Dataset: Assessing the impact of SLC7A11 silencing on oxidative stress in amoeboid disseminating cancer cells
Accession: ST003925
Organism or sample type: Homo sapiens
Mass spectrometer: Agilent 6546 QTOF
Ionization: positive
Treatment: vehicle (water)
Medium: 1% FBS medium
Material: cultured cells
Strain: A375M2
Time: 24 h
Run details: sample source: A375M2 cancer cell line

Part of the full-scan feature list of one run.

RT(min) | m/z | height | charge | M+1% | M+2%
6.59 | 604.790 | 8.7e3 | - | - | -
6.60 | 252.864 | 7.2e3 | - | - | -
6.62 | 519.922 | 6.9e3 | - | - | -
6.64 | 241.079 | 6.7e3 | - | - | -
6.64 | 198.962 | 5.9e3 | - | - | -
6.65 | 396.896 | 1.0e4 | - | - | -
6.65 | 381.906 | 6.3e3 | - | - | -
6.67 | 343.959 | 2.8e4 | 1 | 8 | -
6.67 | 214.002 | 8.4e3 | - | - | -
6.67 | 174.013 | 6.4e3 | - | - | -
6.69 | 152.031 | 2.0e4 | 1 | 9 | -
6.69 | 167.996 | 1.0e4 | - | - | -
6.69 | 140.001 | 7.2e3 | - | - | -
6.70 | 327.982 | 6.7e3 | 1 | 28 | -
6.70 | 121.991 | 6.5e3 | - | - | -
6.72 | 224.071 | 1.7e4 | 1 | 15 | -
6.72 | 365.941 | 9.5e3 | - | - | -
6.72 | 198.024 | 7.8e3 | - | - | -
6.74 | 223.078 | 1.5e4 | - | - | -
6.75 | 245.050 | 2.0e4 | - | - | -
6.77 | 452.944 | 8.9e3 | - | - | -
6.77 | 590.802 | 7.3e3 | - | - | -
6.84 | 198.962 | 5.8e3 | - | - | -
6.89 | 116.941 | 2.6e4 | - | - | -
6.90 | 626.771 | 5.8e3 | - | - | -
6.92 | 264.898 | 5.5e3 | - | - | -
6.94 | 224.886 | 5.6e3 | - | - | -
6.95 | 110.008 | 1.2e4 | - | - | -
6.95 | 258.881 | 8.4e3 | - | - | -
7.00 | 169.097 | 1.9e4 | 1 | 13 | -
7.00 | 298.869 | 1.3e4 | - | - | -
7.00 | 341.109 | 9.9e3 | - | - | -
7.00 | 158.968 | 8.1e3 | - | - | -
7.00 | 632.787 | 6.3e3 | - | - | -
7.02 | 363.091 | 1.5e4 | 1 | 16 | -
7.02 | 406.944 | 1.4e4 | 1 | 16 | -
7.02 | 552.858 | 6.6e3 | - | - | -
7.04 | 246.934 | 3.0e4 | - | - | -
7.04 | 118.927 | 6.3e3 | - | - | -
7.04 | 428.925 | 5.9e3 | - | - | -
7.05 | 215.015 | 1.6e4 | - | - | -
7.05 | 228.923 | 7.2e3 | - | - | -
7.05 | 304.886 | 6.7e3 | - | - | -
7.07 | 236.909 | 5.5e3 | - | - | -
7.09 | 196.916 | 1.1e4 | - | - | -
7.12 | 214.927 | 1.7e4 | - | - | -
7.12 | 282.892 | 5.9e3 | - | - | -
7.15 | 127.072 | 7.2e3 | - | - | -
7.17 | 396.895 | 8.2e3 | - | - | -
7.22 | 185.100 | 1.2e4 | - | - | -
7.22 | 176.979 | 8.3e3 | - | - | -
7.25 | 588.823 | 9.2e3 | - | - | -
7.25 | 268.916 | 6.7e3 | - | - | -
7.27 | 545.948 | 1.6e4 | 1 | 22 | -
7.27 | 529.983 | 1.3e4 | 1 | 15 | -
7.27 | 567.930 | 1.1e4 | - | - | -
7.27 | 721.911 | 7.6e3 | - | - | -
7.27 | 216.896 | 6.9e3 | - | - | -
7.27 | 275.060 | 6.5e3 | - | - | -
7.27 | 551.967 | 5.4e3 | - | - | -
7.29 | 508.001 | 1.9e4 | - | - | -
7.30 | 535.985 | 1.8e4 | - | - | -
7.30 | 445.007 | 1.3e4 | - | - | -
7.30 | 564.048 | 1.1e4 | - | - | -
7.30 | 465.983 | 7.6e3 | - | - | -
7.30 | 366.039 | 5.8e3 | - | - | -
7.32 | 137.059 | 3.5e4 | - | - | -
7.32 | 298.096 | 3.3e4 | - | - | -
7.32 | 428.286 | 3.3e4 | 1 | 26 | -
7.32 | 250.092 | 3.3e4 | - | - | -
7.32 | 118.065 | 3.0e4 | - | - | -
7.32 | 167.081 | 3.0e4 | - | - | -
7.32 | 213.069 | 2.9e4 | - | - | -
7.32 | 103.054 | 2.9e4 | - | - | -
7.32 | 134.026 | 2.9e4 | - | - | -
7.32 | 134.099 | 2.7e4 | - | - | -
7.32 | 424.100 | 2.7e4 | - | - | -
7.32 | 158.153 | 2.6e4 | - | - | -
7.32 | 241.117 | 2.5e4 | - | - | -
7.32 | 304.065 | 2.4e4 | - | - | -
7.32 | 200.138 | 2.4e4 | - | - | -
7.32 | 327.079 | 2.3e4 | - | - | -
7.32 | 116.088 | 2.3e4 | - | - | -
7.32 | 314.206 | 2.2e4 | - | - | -
7.32 | 259.074 | 2.2e4 | - | - | -
7.32 | 258.107 | 2.1e4 | - | - | -
7.32 | 428.035 | 2.0e4 | - | - | -
7.32 | 102.091 | 2.0e4 | - | - | -
7.32 | 115.122 | 2.0e4 | - | - | -
7.32 | 233.112 | 2.0e4 | - | - | -
7.32 | 305.097 | 1.9e4 | - | - | -
7.32 | 343.233 | 1.9e4 | 1 | 19 | -
7.32 | 129.138 | 1.9e4 | - | - | -
7.32 | 542.066 | 1.8e4 | - | - | -
7.32 | 155.117 | 1.8e4 | - | - | -
7.32 | 212.054 | 1.8e4 | - | - | -
7.32 | 370.103 | 1.7e4 | - | - | -
7.32 | 194.044 | 1.7e4 | - | - | -
7.32 | 113.070 | 1.6e4 | - | - | -
7.32 | 129.102 | 1.6e4 | - | - | -
7.32 | 106.065 | 1.6e4 | - | - | -
7.32 | 258.060 | 1.5e4 | - | - | -
7.32 | 353.217 | 1.5e4 | - | - | -
7.32 | 686.096 | 1.5e4 | 1 | 49 | -
7.32 | 840.076 | 1.5e4 | - | - | -
7.32 | 269.087 | 1.4e4 | - | - | -
7.32 | 148.060 | 1.3e4 | - | - | -
7.32 | 203.102 | 1.3e4 | - | - | -
7.32 | 276.070 | 1.2e4 | - | - | -
7.32 | 116.070 | 1.2e4 | - | - | -
7.32 | 297.227 | 1.2e4 | - | - | -
7.32 | 153.065 | 1.1e4 | - | - | -
7.32 | 171.148 | 1.1e4 | - | - | -
7.32 | 108.080 | 1.0e4 | - | - | -
7.32 | 213.122 | 9.9e3 | - | - | -
7.32 | 291.069 | 9.9e3 | - | - | -
7.32 | 259.128 | 9.6e3 | - | - | -
7.32 | 186.103 | 9.4e3 | - | - | -
7.32 | 115.086 | 9.3e3 | - | - | -
7.32 | 286.054 | 9.2e3 | - | - | -
7.32 | 291.119 | 9.2e3 | - | - | -
7.32 | 199.107 | 9.1e3 | - | - | -
7.32 | 328.269 | 9.0e3 | - | - | -
7.32 | 311.243 | 8.8e3 | - | - | -
7.32 | 212.102 | 8.8e3 | - | - | -
7.32 | 140.070 | 8.7e3 | - | - | -
7.32 | 110.034 | 8.4e3 | - | - | -
7.32 | 171.076 | 8.3e3 | - | - | -
7.32 | 142.085 | 8.2e3 | - | - | -
7.32 | 360.023 | 8.1e3 | - | - | -
7.32 | 112.050 | 7.6e3 | - | - | -
7.32 | 334.105 | 7.5e3 | - | - | -
7.32 | 194.117 | 7.5e3 | - | - | -
7.32 | 494.296 | 7.4e3 | - | - | -
7.32 | 143.117 | 7.3e3 | - | - | -
7.32 | 110.096 | 7.3e3 | - | - | -
7.32 | 461.187 | 6.7e3 | - | - | -
7.32 | 330.201 | 6.5e3 | - | - | -
7.32 | 141.138 | 6.3e3 | - | - | -
7.32 | 168.065 | 5.9e3 | - | - | -
7.32 | 141.102 | 5.8e3 | - | - | -
7.32 | 362.084 | 5.6e3 | - | - | -
7.32 | 201.122 | 5.5e3 | - | - | -
7.34 | 102.054 | 2.8e4 | - | - | -
7.34 | 615.172 | 2.0e4 | - | - | -
7.34 | 199.071 | 2.0e4 | - | - | -
7.34 | 313.149 | 1.9e4 | - | - | -
7.34 | 162.065 | 1.8e4 | - | - | -
7.34 | 127.086 | 1.5e4 | - | - | -
7.34 | 187.107 | 1.5e4 | - | - | -
7.34 | 173.091 | 1.5e4 | - | - | -
7.34 | 139.086 | 1.4e4 | - | - | -
7.34 | 237.134 | 1.3e4 | - | - | -
7.34 | 146.044 | 1.2e4 | - | - | -
7.34 | 631.138 | 1.2e4 | 1 | 31 | -
7.34 | 266.185 | 1.2e4 | - | - | -
7.34 | 112.039 | 1.1e4 | - | - | -
7.34 | 114.054 | 9.4e3 | - | - | -
7.34 | 229.154 | 8.5e3 | - | - | -
7.34 | 323.243 | 6.8e3 | - | - | -
7.34 | 111.055 | 6.7e3 | - | - | -
7.34 | 198.087 | 5.9e3 | - | - | -
7.34 | 164.081 | 5.7e3 | - | - | -
7.35 | 254.112 | 3.4e4 | - | - | -
7.35 | 136.039 | 1.4e4 | - | - | -
7.35 | 543.238 | 1.3e4 | - | - | -
7.35 | 108.044 | 1.3e4 | - | - | -
7.35 | 250.103 | 7.8e3 | - | - | -
7.35 | 113.023 | 6.8e3 | - | - | -
7.35 | 540.159 | 6.8e3 | - | - | -
7.35 | 807.103 | 6.7e3 | - | - | -
7.35 | 129.065 | 6.4e3 | - | - | -
7.35 | 435.207 | 5.7e3 | - | - | -
7.35 | 138.054 | 5.6e3 | - | - | -
7.37 | 757.149 | 3.1e4 | 1 | 27 | -
7.37 | 587.201 | 2.3e4 | - | - | -
7.37 | 852.301 | 1.5e4 | - | - | -
7.37 | 472.045 | 1.4e4 | - | - | -
7.37 | 371.227 | 1.3e4 | - | - | -
7.37 | 779.126 | 1.2e4 | - | - | -
7.37 | 485.343 | 1.2e4 | - | - | -
7.37 | 263.122 | 1.0e4 | - | - | -
7.37 | 249.054 | 1.0e4 | - | - | -
7.37 | 101.070 | 7.3e3 | - | - | -
7.37 | 266.080 | 6.4e3 | - | - | -
7.37 | 494.026 | 5.4e3 | - | - | -
7.39 | 310.074 | 3.4e4 | - | - | -
7.39 | 277.078 | 3.4e4 | 1 | 18 | -
7.39 | 182.044 | 2.8e4 | - | - | -
7.39 | 276.094 | 1.8e4 | - | - | -
7.39 | 492.049 | 1.5e4 | - | - | -
7.39 | 470.058 | 1.5e4 | 1 | 26 | -
7.39 | 661.997 | 1.2e4 | - | - | -
7.39 | 244.128 | 1.2e4 | - | - | -
7.39 | 428.096 | 1.1e4 | - | - | -
7.39 | 603.167 | 1.1e4 | - | - | -
7.39 | 441.164 | 1.1e4 | - | - | -
7.39 | 249.084 | 9.5e3 | - | - | -
7.39 | 514.030 | 8.7e3 | - | - | -
7.39 | 683.976 | 8.6e3 | - | - | -
